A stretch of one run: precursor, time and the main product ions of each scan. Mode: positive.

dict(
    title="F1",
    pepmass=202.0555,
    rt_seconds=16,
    mz=np.array([179.041,102.090,119.018,96.989,176.110,159.971,116.966,118.939,179.026,184.039,183.032,150.969,181.005,116.982,177.987,185.046,97.067,129.100,150.010]),
    intensity=np.array([100,89,87,84,81,78,70,70,70,68,65,59,59,57,57,57,51,49,38])
)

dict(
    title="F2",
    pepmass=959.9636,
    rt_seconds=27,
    mz=np.array([959.967,957.994,922.015,628.542,393.246,206.972,303.026,320.820,412.773,710.863,465.917,794.308,203.059,640.723,707.492,160.021,482.988,701.130,678.954,830.154,861.121,607.312,790.078,920.726,391.118,789.989,424.026,468.878]),
    intensity=np.array([100,22,17,15,12,11,11,10,10,10,9,9,8,8,8,7,7,7,7,7,7,6,6,6,6,6,5,5])
)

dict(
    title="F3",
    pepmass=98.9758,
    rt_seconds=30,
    mz=np.array([98.975,87.004,81.070]),
    intensity=np.array([100,5,3])
)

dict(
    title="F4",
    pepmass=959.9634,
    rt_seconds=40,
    mz=np.array([959.964,492.878,514.910,733.113,403.799,742.706,329.006,391.905,713.943,790.984,633.158,823.751,364.959,899.341,433.980,757.109,957.949,444.514,626.134,755.817,822.810,470.932,489.795,806.083,398.789,312.870,634.401,784.794]),
    intensity=np.array([100,18,16,15,14,14,13,13,13,13,11,11,10,10,9,9,9,9,9,9,9,8,8,8,8,7,7,7])
)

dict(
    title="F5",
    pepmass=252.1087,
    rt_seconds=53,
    mz=np.array([136.060,252.105,171.972,137.064,224.761,227.951,135.015,206.944,168.923,193.014,125.057,117.052,85.102,192.943,234.956,136.013,204.023,131.005,233.977,241.035,112.993,149.130,152.928,94.981,159.975,162.968,217.048,223.051]),
    intensity=np.array([100,55,12,12,12,12,10,9,9,9,9,8,8,7,7,6,6,6,6,6,5,5,5,5,5,5,5,5])
)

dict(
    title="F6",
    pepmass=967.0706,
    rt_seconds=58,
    mz=np.array([922.004,923.008,789.983,921.934,230.925,637.954,375.228,565.965,921.822,382.035,454.375,187.944,753.440,263.033,341.939,678.958,228.963,523.087,677.986,174.049,240.100,523.423,777.889,789.930,882.087,918.490,922.923,135.005]),
    intensity=np.array([100,34,11,10,8,6,6,6,6,5,5,5,5,5,5,5,4,4,4,4,4,4,4,4,4,4,4,4])
)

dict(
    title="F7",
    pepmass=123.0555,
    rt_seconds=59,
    mz=np.array([123.055,123.116,121.965]),
    intensity=np.array([100,9,5])
)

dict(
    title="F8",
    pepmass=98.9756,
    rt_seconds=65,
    mz=np.array([98.976]),
    intensity=np.array([100])
)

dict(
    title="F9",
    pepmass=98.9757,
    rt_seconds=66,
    mz=np.array([98.977,97.969,98.059]),
    intensity=np.array([100,7,5])
)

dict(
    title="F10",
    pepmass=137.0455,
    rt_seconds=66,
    mz=np.array([137.044,118.943,126.032,119.039,134.939,107.948,123.024,128.930]),
    intensity=np.array([100,11,3,3,3,2,2,2])
)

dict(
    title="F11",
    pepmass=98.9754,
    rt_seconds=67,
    mz=np.array([98.975,99.037]),
    intensity=np.array([100,3])
)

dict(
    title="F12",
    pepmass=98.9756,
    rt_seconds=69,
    mz=np.array([98.976,98.075,98.944,99.072]),
    intensity=np.array([100,7,5,5])
)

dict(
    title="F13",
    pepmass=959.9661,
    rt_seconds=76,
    mz=np.array([959.964,957.977,647.943,922.016,958.028,115.036,117.055,706.281,631.401,713.990,352.063,291.084,799.778,681.043,784.851,651.551,684.871,582.867,853.813,861.106,209.108,750.888,759.289,645.368,772.384,920.753,269.874,548.770]),
    intensity=np.array([100,17,12,12,12,11,11,10,10,9,9,8,8,8,8,8,8,7,7,7,6,6,6,6,6,6,6,5])
)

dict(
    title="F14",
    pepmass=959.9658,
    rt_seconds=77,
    mz=np.array([959.975,922.024,174.033,159.026,794.812,411.808,303.229,526.805,528.813,606.132,778.965,368.844,885.293,503.362,181.015,898.931,251.947,950.028,957.993,723.877,624.110,871.919,645.760,703.802,809.046,331.263,789.990,930.918]),
    intensity=np.array([100,23,17,17,16,13,12,12,12,12,11,10,10,10,9,9,9,8,8,7,6,6,6,6,6,5,5,5])
)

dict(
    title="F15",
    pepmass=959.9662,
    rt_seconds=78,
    mz=np.array([959.965,922.007,244.962,957.972,958.028,336.022,472.948,620.196,341.936,536.861,565.175,839.325,872.048,670.917,859.694,733.448,809.379,718.658,758.359,789.991,880.908,580.827,640.751,661.787,924.554,824.887,911.878,621.122]),
    intensity=np.array([100,13,10,9,8,6,6,6,6,6,6,6,6,5,5,5,5,4,4,4,4,4,4,4,4,3,3,3])
)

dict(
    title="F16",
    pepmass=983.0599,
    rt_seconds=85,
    mz=np.array([922.005,922.997,924.024,152.055,789.995,247.168,495.869,547.685,462.078,651.972,831.534,278.981,461.264,526.808,430.463,473.357,714.898,908.315,498.852,506.824,677.956,679.493,159.027,694.063,761.083,876.259,756.252,594.387]),
    intensity=np.array([100,13,12,10,7,7,7,7,6,6,6,6,6,6,5,5,5,5,5,5,5,5,5,5,5,5,4,4])
)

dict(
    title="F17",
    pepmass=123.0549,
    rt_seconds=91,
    mz=np.array([123.055,122.013,122.095]),
    intensity=np.array([100,8,7])
)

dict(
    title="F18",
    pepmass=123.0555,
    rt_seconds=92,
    mz=np.array([123.056,99.946]),
    intensity=np.array([100,10])
)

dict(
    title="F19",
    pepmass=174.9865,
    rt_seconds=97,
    mz=np.array([150.969,155.970,132.958,142.953,163.055,168.980,156.972,130.090,157.974,100.029,167.021,122.021,124.999,131.002,135.042,104.007,116.971,149.014,158.958,110.975,114.943,100.940,111.987,139.059,132.932,151.924,162.965,98.974]),
    intensity=np.array([100,93,68,46,36,28,25,20,20,19,17,16,16,15,13,13,13,13,13,12,12,11,11,11,10,10,9,8])
)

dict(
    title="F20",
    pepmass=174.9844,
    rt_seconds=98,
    mz=np.array([132.957,150.968,155.974,111.985,151.007,152.949,149.970,151.931,98.974,142.954,164.990,121.007,100.982,116.986,114.948,114.980,90.951,123.080,133.846,168.979,133.955]),
    intensity=np.array([100,91,56,27,21,18,15,12,11,10,10,10,9,9,8,8,8,8,8,8,7])
)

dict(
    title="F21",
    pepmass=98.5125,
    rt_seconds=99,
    mz=np.array([87.005,96.007,78.003]),
    intensity=np.array([100,31,25])
)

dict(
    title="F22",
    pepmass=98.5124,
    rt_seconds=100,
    mz=np.array([87.005,96.009,95.887,78.001,95.950]),
    intensity=np.array([100,33,15,13,5])
)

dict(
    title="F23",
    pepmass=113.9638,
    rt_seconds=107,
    mz=np.array([113.962,90.947,100.941]),
    intensity=np.array([100,60,15])
)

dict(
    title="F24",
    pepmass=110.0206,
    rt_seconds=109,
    mz=np.array([87.004,99.014,96.010,98.975,78.000,82.878,96.042,86.007,88.005,105.016,93.067,90.010,107.016]),
    intensity=np.array([100,66,53,19,18,18,16,15,15,14,11,10,10])
)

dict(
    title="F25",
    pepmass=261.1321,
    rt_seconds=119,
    mz=np.array([261.130,86.100,116.989,195.024,159.004,177.007,237.025,152.959,207.052,167.984,244.122,170.057,226.987,189.911,219.012,224.178,241.056,168.063,184.962,242.104,146.997,152.070,169.067,175.075,176.003,200.993,204.085,217.990]),
    intensity=np.array([100,19,11,11,9,9,9,9,8,8,8,8,7,7,6,6,6,6,6,6,5,5,5,5,5,5,5,5])
)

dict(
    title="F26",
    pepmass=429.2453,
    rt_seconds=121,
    mz=np.array([429.244,363.221,427.232,383.437,314.180,143.087,338.987,236.103,407.855,235.129,356.175,211.146,305.109,331.210,245.101,294.041,272.968,300.065,334.167,338.060,409.206,260.110,376.164,162.086,314.062,337.110,363.069,363.709]),
    intensity=np.array([100,24,23,19,18,17,17,15,15,14,14,14,14,14,13,13,13,13,13,13,13,12,12,12,12,12,12,12])
)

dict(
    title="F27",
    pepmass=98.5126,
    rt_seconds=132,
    mz=np.array([96.009,87.005,90.948,90.002,95.011,81.953,92.946,86.933,96.055]),
    intensity=np.array([100,72,18,10,10,9,7,6,3])
)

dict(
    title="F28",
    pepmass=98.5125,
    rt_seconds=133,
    mz=np.array([96.009,87.004,78.000,90.014,90.947,95.019]),
    intensity=np.array([100,75,24,15,12,11])
)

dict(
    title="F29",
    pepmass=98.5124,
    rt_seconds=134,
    mz=np.array([87.004,96.010,80.993,86.007,92.943,78.002,74.953]),
    intensity=np.array([100,67,11,11,11,10,8])
)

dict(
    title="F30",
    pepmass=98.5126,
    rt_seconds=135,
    mz=np.array([96.010,87.005,86.007,78.000]),
    intensity=np.array([100,75,38,20])
)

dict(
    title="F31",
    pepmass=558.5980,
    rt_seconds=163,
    mz=np.array([558.603,552.598,216.098,513.195,497.212,529.024,180.008,321.227,284.143,182.087,441.945,87.099,403.147,529.790,291.950,340.961,425.220,480.291,303.133,418.141,400.046,419.094,479.152,486.171,540.285,157.104,192.037,247.928]),
    intensity=np.array([100,27,24,23,22,18,16,16,15,15,15,14,14,14,14,13,13,13,13,13,13,13,13,12,12,12,12,12])
)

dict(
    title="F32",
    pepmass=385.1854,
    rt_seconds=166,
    mz=np.array([385.188,123.055,263.143,383.206,363.356,360.244,358.215,296.690,169.102,225.024,113.049,255.079,329.194,341.242,354.095,175.110,211.012,224.789,291.165,304.194,116.068,166.983,230.864,331.195,345.045,355.230,135.078,309.162]),
    intensity=np.array([100,48,27,25,21,20,17,17,16,15,14,14,12,12,12,12,12,12,12,11,11,11,11,11,11,11,10,10])
)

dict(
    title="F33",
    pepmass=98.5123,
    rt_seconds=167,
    mz=np.array([87.005,96.010,86.010]),
    intensity=np.array([100,40,11])
)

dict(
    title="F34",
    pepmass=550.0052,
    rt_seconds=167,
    mz=np.array([526.994,526.505,531.518,510.504,527.996,541.508,532.509,293.177,518.288,393.836,451.961,247.862,184.037,485.242,131.003,229.917,282.067,340.033,353.137,515.052,532.014,203.996,355.969,409.944,460.886,227.098,299.947,411.076]),
    intensity=np.array([100,61,40,37,28,25,19,18,18,18,17,16,15,15,15,15,15,15,15,15,15,14,14,14,14,14,13,13])
)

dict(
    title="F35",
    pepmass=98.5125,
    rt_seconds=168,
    mz=np.array([87.004,96.011,95.011]),
    intensity=np.array([100,67,8])
)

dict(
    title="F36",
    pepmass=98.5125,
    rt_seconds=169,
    mz=np.array([87.005,96.011,89.952,90.947]),
    intensity=np.array([100,81,15,10])
)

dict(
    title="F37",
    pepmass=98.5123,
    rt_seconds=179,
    mz=np.array([87.004,95.009,96.012,90.948]),
    intensity=np.array([100,31,28,24])
)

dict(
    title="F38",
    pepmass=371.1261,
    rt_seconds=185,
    mz=np.array([166.086,291.170,148.075,273.158,292.172,200.034,228.035,149.078,231.145,323.055,291.110,297.197,369.186,315.197,126.056,194.115,234.148,167.087,227.115,317.128,164.073,179.002,369.348,168.107,209.061,272.158,291.217,135.048]),
    intensity=np.array([100,46,27,21,15,7,7,6,6,5,5,5,5,4,4,4,4,4,4,4,3,3,3,3,3,3,3,3])
)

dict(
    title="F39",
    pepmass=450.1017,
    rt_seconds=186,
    mz=np.array([427.089,347.124,329.121,365.136,222.040,445.095,240.049,226.107,414.154,147.088,204.037,448.239,408.122,232.175,119.868,235.120,343.193,155.040,204.015,349.130,373.262,206.050,224.058,238.011,154.001,249.075,285.108,290.960]),
    intensity=np.array([100,55,49,29,25,22,20,16,15,15,14,14,14,14,13,13,13,12,12,12,12,12,12,12,11,11,11,11])
)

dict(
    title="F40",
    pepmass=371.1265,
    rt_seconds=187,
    mz=np.array([166.086,291.169,148.075,149.081,292.174,308.142,273.161,132.969,200.035,279.243,258.934,328.956,331.083,167.093,206.943,208.015,347.175,369.171,369.299,158.018,228.017,246.072,339.066,172.074,286.915,154.070,268.992,197.164]),
    intensity=np.array([100,90,25,21,19,17,17,14,13,13,13,13,12,11,11,11,11,11,11,10,10,10,10,10,10,9,9,9])
)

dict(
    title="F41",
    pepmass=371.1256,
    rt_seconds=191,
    mz=np.array([166.086,291.170,148.075,292.173,228.030,291.133,273.157,167.088,328.007,227.126,311.060,369.231,124.071,200.034,79.053,165.881,351.169,315.696,343.673,165.073,241.081,149.078,273.129,211.134,139.986,189.161,196.946,244.058]),
    intensity=np.array([100,56,19,12,10,8,7,6,5,5,4,4,4,4,4,4,4,3,3,3,3,3,3,3,3,3,3,3])
)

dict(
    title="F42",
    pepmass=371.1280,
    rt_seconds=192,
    mz=np.array([166.085,291.168,148.076,167.087,348.867,257.097,165.064,371.124,241.102,283.130,244.088,293.183,197.027,202.095,354.043,121.027,326.254,328.043,330.101,335.185,244.058,154.936,168.100,279.095,160.001,211.048,232.955,268.191]),
    intensity=np.array([100,46,34,27,19,16,15,15,14,14,13,12,12,12,12,12,12,12,11,11,10,10,10,10,9,9,9,9])
)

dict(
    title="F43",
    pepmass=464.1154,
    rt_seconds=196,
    mz=np.array([377.139,441.097,359.127,442.100,341.116,254.070,360.127,236.062,378.143,423.091,272.081,449.326,361.129,443.098,129.058,383.185,440.432,444.100,445.094,342.118,218.051,228.092,333.132,225.163,363.142,431.327,245.140,461.294]),
    intensity=np.array([100,93,36,27,17,15,15,11,10,9,9,8,8,6,5,5,5,5,5,5,5,5,5,4,4,4,4,4])
)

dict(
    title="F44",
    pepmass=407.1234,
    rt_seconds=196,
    mz=np.array([325.150,202.083,326.154,146.055,265.165,405.224,282.072,219.105,219.751,358.247,186.127,285.085,341.673,331.106,359.035,362.119,160.982,173.129,328.222,405.177,123.116,245.019,359.251,161.130,209.075,216.061,354.039,360.087]),
    intensity=np.array([100,30,17,10,6,6,6,5,5,5,5,5,5,5,5,4,4,4,4,4,4,4,4,4,4,4,4,4])
)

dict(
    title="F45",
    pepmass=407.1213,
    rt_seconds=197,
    mz=np.array([325.154,202.083,246.001,346.749,312.970,131.004,230.105,367.093,352.114,309.202,357.233,135.085,235.991,327.219,384.166,234.152,370.227,405.252,302.157,317.091,359.154,389.045,265.188,309.179,319.188,167.113,218.929,330.185]),
    intensity=np.array([100,33,10,10,10,9,8,8,8,8,8,8,7,7,7,7,7,7,6,6,6,6,6,6,6,6,6,6])
)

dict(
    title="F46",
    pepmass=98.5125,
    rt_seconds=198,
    mz=np.array([87.005,96.007,86.000,90.949,95.012,95.032]),
    intensity=np.array([100,37,29,23,22,18])
)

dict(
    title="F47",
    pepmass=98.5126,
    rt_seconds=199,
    mz=np.array([87.005,95.012,96.010,86.938]),
    intensity=np.array([100,50,50,28])
)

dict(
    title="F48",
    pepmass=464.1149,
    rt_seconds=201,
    mz=np.array([441.099,377.140,359.130,341.117,236.059,218.049,254.071,360.128,442.103,378.141,342.120,441.044,377.089,180.105,272.088,423.081,293.143,187.151,373.101,206.011,318.211,444.103,228.112,191.107,238.065,251.176,255.079,367.173]),
    intensity=np.array([100,51,32,26,19,17,12,12,11,10,5,5,4,4,4,4,3,3,3,3,3,3,3,2,2,2,2,2])
)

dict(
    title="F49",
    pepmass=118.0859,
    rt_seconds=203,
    mz=np.array([118.085,98.019]),
    intensity=np.array([100,8])
)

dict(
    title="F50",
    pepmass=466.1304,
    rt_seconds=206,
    mz=np.array([379.150,443.115,361.147,254.071,236.061,343.141,444.119,445.114,272.073,164.036,207.113,447.314,362.138,443.009,243.044,425.142,331.128,380.153,464.291,423.125,286.825,299.987,324.215,338.097,425.201,354.988,105.069,164.939]),
    intensity=np.array([100,82,79,55,30,28,20,16,13,11,11,10,10,9,9,9,8,8,8,8,8,8,8,8,8,7,7,7])
)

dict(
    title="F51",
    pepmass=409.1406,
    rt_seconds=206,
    mz=np.array([202.084,327.166,339.218,203.085,328.173,242.025,155.089,180.108,277.191,294.011,331.209,386.939,229.167,360.687,301.965,371.848,121.052,192.064,248.886,132.105,172.031,303.147,367.215,159.112,293.066,389.167,174.064,305.708]),
    intensity=np.array([100,95,35,21,20,15,14,14,13,13,13,13,12,12,11,11,11,11,11,10,10,10,10,10,10,10,10,10])
)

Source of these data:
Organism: Mus musculus
MS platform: maXis
Preparation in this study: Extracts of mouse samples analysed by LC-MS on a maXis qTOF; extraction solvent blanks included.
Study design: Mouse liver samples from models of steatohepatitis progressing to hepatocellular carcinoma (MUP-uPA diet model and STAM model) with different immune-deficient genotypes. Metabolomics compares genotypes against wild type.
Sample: model: MUP-uPA; genotype: wild type
Dataset: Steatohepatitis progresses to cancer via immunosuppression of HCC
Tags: HCC, NAFLD, NASH
Repository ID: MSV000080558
